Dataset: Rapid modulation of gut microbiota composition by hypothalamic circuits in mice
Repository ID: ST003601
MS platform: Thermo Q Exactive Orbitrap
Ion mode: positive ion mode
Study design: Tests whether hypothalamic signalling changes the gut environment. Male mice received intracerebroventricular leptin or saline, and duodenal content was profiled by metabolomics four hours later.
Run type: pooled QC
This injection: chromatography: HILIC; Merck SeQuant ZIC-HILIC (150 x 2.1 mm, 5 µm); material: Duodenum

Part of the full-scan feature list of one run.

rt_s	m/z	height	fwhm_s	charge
885	60.081	2.8e5	703	-
885	214.647	2.4e5	13	-
885	302.566	1.6e5	16	-
885	297.588	1.2e5	19	-
885	427.105	7.2e4	16	-
885	97.040	6.9e4	976	-
885	283.998	5.9e4	26	-
885	437.261	5.7e4	13	-
885	325.024	5.6e4	23	-
885	383.203	5.6e4	26	-
885	107.060	5.4e4	58	-
885	174.128	4.2e4	87	-
885	189.102	3.7e4	51	-
885	121.076	3.7e4	45	-
885	216.196	3.3e4	80	-
885	156.113	3.1e4	23	-
885	156.102	2.8e4	109	-
888	137.046	1.3e6	19	-
888	269.160	5.3e5	13	-
888	83.063	5.3e5	23	-
888	385.255	1.0e5	42	-
888	164.107	3.3e4	83	-
888	154.061	2.7e4	32	-
891	104.071	1.4e6	67	-
891	198.124	1.4e6	13	-
891	62.060	8.7e5	154	-
891	114.055	1.1e5	29	-
891	117.066	1.1e5	29	-
891	294.227	3.4e4	112	-
891	172.097	3.1e4	19	-
891	150.091	2.8e4	29	-
895	322.187	9.7e5	16	1
895	331.234	2.8e5	13	-
895	356.193	1.6e5	13	-
898	184.986	3.3e5	13	-
898	374.240	2.1e5	13	-
898	110.020	1.3e5	116	-
898	224.012	1.3e5	61	-
898	226.012	1.2e5	13	-
898	365.218	1.2e5	13	-
898	300.682	1.0e5	13	-
898	199.001	9.2e4	29	-
898	634.322	7.9e4	19	-
901	395.228	1.3e5	13	-
901	457.240	8.8e4	22	-
901	186.124	4.5e4	13	-
901	465.106	4.4e4	22	-
901	176.128	3.0e4	80	-
904	137.046	1.4e6	22	-
904	262.050	1.0e6	16	-
904	133.028	5.0e5	13	-
904	248.021	4.3e5	10	-
904	138.055	3.8e4	119	-
904	146.060	3.0e4	51	-
904	219.134	2.7e4	16	-
904	147.984	2.6e4	32	-
907	123.055	9.0e5	22	-
907	384.772	3.2e5	16	2
907	252.977	2.6e5	19	-
907	169.061	2.4e5	58	-
907	137.983	2.0e5	22	-
907	83.040	1.5e5	61	-
907	110.060	9.8e4	71	-
907	194.048	8.4e4	13	-
907	234.947	6.8e4	29	-
907	275.973	4.9e4	35	-
907	271.074	4.1e4	42	-
907	83.069	3.8e4	103	-
907	85.076	2.8e4	61	-
907	214.155	2.5e4	32	-
907	73.084	2.5e4	51	-
907	85.061	2.5e4	29	-
911	294.181	4.2e5	13	-
911	304.022	3.3e5	29	-
911	197.103	2.3e5	13	-
911	157.061	1.9e5	58	-
911	317.218	1.6e5	13	-
911	257.932	1.2e5	22	-
911	262.888	7.2e4	26	-
911	389.236	6.5e4	19	-
911	423.971	4.9e4	16	-
911	400.320	3.3e4	51	-
911	158.154	2.8e4	35	-
911	142.097	2.6e4	22	-
914	227.114	1.3e5	19	-
914	345.249	7.9e4	13	-
914	158.912	7.1e4	22	-
914	326.004	6.8e4	35	-
914	600.371	5.8e4	13	-
914	636.555	2.5e4	29	-
917	74.096	1.5e6	151	-
917	74.060	1.2e6	35	-
917	136.062	8.8e5	80	-
917	123.055	7.4e5	74	-
917	72.081	5.2e5	22	-
917	142.939	2.8e5	35	-
917	183.965	1.4e5	48	-
917	164.921	8.9e4	45	-
917	171.076	7.6e4	112	-
917	397.219	7.1e4	13	-
